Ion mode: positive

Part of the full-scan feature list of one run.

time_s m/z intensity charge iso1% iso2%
975 633.101 1.3e3 1 59 46
975 628.148 3.3e2 1 55 44
975 371.080 1.1e2 - - -
975 649.076 9.9e1 - - -
975 636.588 9.1e1 - - -
975 634.575 8.5e1 - - -
976 608.564 8.6e1 - - -
977 552.508 8.9e1 - - -
978 592.532 1.1e2 - - -
978 336.310 1.5e2 - - -
983 632.556 8.8e1 - - -
983 610.140 1.1e2 - - -
983 594.548 9.5e1 - - -
985 566.518 9.9e1 - - -
989 101.075 1.6e2 - - -
991 324.313 2.1e2 - - -
992 324.309 1.9e2 - - -
999 803.475 2.5e2 - - -
999 149.023 1.5e2 1 14 -
1000 413.237 1.2e3 1 32 5
1000 391.258 5.3e2 - - -
1000 392.268 1.5e2 - - -
1001 394.279 8.7e1 - - -
1006 580.535 9.3e1 - - -
1009 536.125 1.0e2 1 56 -
1010 608.562 9.9e1 1 55 -
1012 648.583 8.6e1 - - -
1013 634.567 8.8e1 - - -
1015 618.543 8.8e1 1 60 -
1015 620.558 8.6e1 - - -
1019 266.162 2.7e2 - - -
1019 303.293 1.0e2 - - -
1020 675.618 4.6e3 1 49 15
1020 338.858 1.9e3 - - -
1020 339.114 1.2e3 - - -
1020 338.756 9.5e2 - - -
1020 321.296 8.4e2 1 33 -
1020 340.762 7.5e2 - - -
1020 406.299 6.4e2 1 26 9
1020 339.634 6.2e2 - - -
1020 340.150 4.2e2 - - -
1020 341.281 4.0e2 - - -
1020 340.255 3.8e2 - - -
1020 341.141 3.6e2 - - -
1020 340.908 3.6e2 - - -
1020 338.989 3.0e2 - - -
1020 339.775 2.5e2 - - -
1020 339.495 2.2e2 - - -
1020 340.517 2.2e2 - - -
1020 697.600 2.0e2 1 51 -
1020 284.173 9.5e1 - - -
1020 228.189 2.6e2 - - -
1020 360.306 1.9e2 - - -
1020 678.640 1.6e2 - - -
1020 374.282 1.1e2 1 34 -
1021 251.175 1.0e2 - - -
1021 649.600 9.5e1 - - -
1021 250.167 5.1e2 - - -
1021 312.309 5.1e2 1 24 -
1023 636.588 9.2e1 - - -
1024 622.578 8.6e1 - - -
1026 685.384 2.0e2 1 50 -
1026 419.288 1.8e2 1 36 -
1026 592.534 1.1e2 1 62 -
1026 634.579 1.0e2 - - -
1026 763.452 9.6e1 - - -
1027 750.458 3.9e2 1 53 -
1027 764.473 1.9e2 1 44 -
1027 624.585 9.8e1 - - -
1027 708.462 8.6e1 - - -
1027 580.538 1.1e2 - - -
1028 592.526 1.0e2 - - -
1028 662.603 8.8e1 - - -
1028 590.521 9.2e1 - - -
1029 618.543 1.1e2 - - -
1029 594.548 1.2e2 - - -
1029 604.531 1.0e2 - - -
1029 610.575 9.6e1 - - -
1029 646.573 9.0e1 - - -
1029 442.277 8.7e1 - - -
1030 620.559 1.3e2 - - -
1030 622.573 1.2e2 - - -
1030 568.536 9.2e1 - - -
1030 590.512 9.0e1 - - -
1031 441.270 3.1e2 1 34 -
1031 582.551 9.2e1 1 58 -
1031 419.292 1.7e2 - - -
1032 606.545 1.2e2 - - -
1032 632.556 9.6e1 - - -
1033 608.559 1.2e2 - - -
1034 596.561 1.0e2 1 56 -
1034 618.536 9.3e1 - - -
1034 644.552 8.8e1 - - -
1034 630.538 8.6e1 - - -
1035 564.504 9.5e1 - - -
1036 552.505 9.7e1 1 42 -
1037 592.524 1.2e2 - - -
1037 618.547 9.7e1 - - -
1037 265.954 9.5e1 - - -
1037 650.592 9.1e1 - - -
1037 566.518 1.1e2 - - -
1037 632.556 1.1e2 - - -
1038 636.585 1.2e2 - - -
1039 421.304 9.2e1 - - -
1039 621.387 4.1e2 1 35 -
1039 662.595 9.9e1 - - -
1040 650.602 1.0e2 - - -
1041 622.578 1.1e2 - - -
1041 821.468 1.7e2 - - -
1041 582.540 9.2e1 - - -
1043 634.571 1.1e2 - - -
1043 822.469 9.2e1 - - -
1043 638.601 9.0e1 - - -
1044 608.566 1.1e2 - - -
1045 652.601 8.6e1 - - -
1045 676.608 8.6e1 - - -
1046 821.470 2.0e2 1 46 21
1046 624.580 9.8e1 - - -
1047 618.543 9.6e1 - - -
1048 582.540 8.5e1 - - -
1049 648.587 1.1e2 - - -
1049 610.571 1.1e2 - - -
1049 650.598 1.0e2 - - -
1049 678.620 8.6e1 - - -
1050 620.558 1.2e2 - - -
1050 566.521 1.0e2 - - -
1050 582.549 9.3e1 - - -
1050 664.605 9.6e1 - - -
1051 636.585 1.2e2 - - -
1051 590.514 9.4e1 - - -
1051 610.576 1.0e2 - - -
1052 662.595 1.1e2 1 58 -
1052 580.530 1.1e2 - - -
1052 578.519 1.0e2 - - -
1053 592.528 1.1e2 1 51 -
1055 662.601 9.5e1 - - -
1056 144.982 3.4e2 1 8 -
1056 103.962 1.2e2 - - -
1058 265.956 1.3e2 - - -
1059 648.573 8.5e1 - - -
1061 498.868 1.6e2 - - -
1061 974.730 9.9e1 - - -
1061 430.887 2.9e2 - - -
1061 566.847 1.6e2 - - -
1061 362.909 1.6e2 - - -
1061 838.766 1.5e2 - - -
1062 158.964 1.8e2 - - -
1062 770.783 1.7e2 - - -
1062 634.564 1.0e2 - - -
1062 606.543 1.0e2 - - -
1062 1042.702 9.5e1 - - -
1062 226.946 3.5e2 - - -
1062 634.827 1.8e2 - - -
1062 906.743 1.1e2 - - -
1063 702.807 1.8e2 1 16 -
1063 652.595 8.8e1 - - -
1064 676.597 9.0e1 - - -
1064 678.620 9.2e1 - - -
1064 664.607 8.9e1 - - -
1065 265.952 1.3e2 - - -
1065 622.572 1.1e2 - - -
1065 618.542 8.9e1 - - -
1066 646.564 9.6e1 - - -
1066 632.555 9.5e1 - - -
1066 590.517 8.7e1 - - -
1066 634.577 1.1e2 1 53 94
1066 648.579 1.0e2 - - -
1069 149.955 2.3e2 - - -
1069 100.512 1.9e2 - - -
1069 102.036 1.1e2 - - -
1070 115.969 1.2e2 - - -
1070 151.954 1.2e2 - - -
1070 182.964 2.5e2 - - -
1070 223.982 1.2e2 - - -
1070 284.901 1.0e2 - - -
1070 270.876 8.7e1 - - -
1071 242.878 1.1e2 - - -
1073 258.877 1.7e2 1 30 -
1073 282.898 1.1e2 - - -
1073 313.798 1.0e2 - - -
1073 241.875 4.9e2 - - -
1073 341.794 9.7e1 - - -
1076 158.960 4.3e2 - - -
1076 186.955 1.5e2 - - -
1077 128.955 1.8e2 - - -
1077 182.980 1.8e2 - - -
1078 110.022 2.0e2 - - -
1078 111.981 1.2e2 - - -
1079 130.968 2.7e2 - - -
1081 234.940 1.0e2 - - -
1081 186.953 9.6e1 - - -
1083 182.981 1.4e2 - - -
1084 113.964 5.8e2 - - -
1085 182.984 1.2e2 - - -
1090 258.876 1.2e2 - - -
1090 182.981 9.2e1 - - -
1093 141.957 5.9e2 - - -
1094 246.856 1.3e2 - - -
1096 258.878 1.1e2 - - -
1112 158.961 1.1e2 - - -
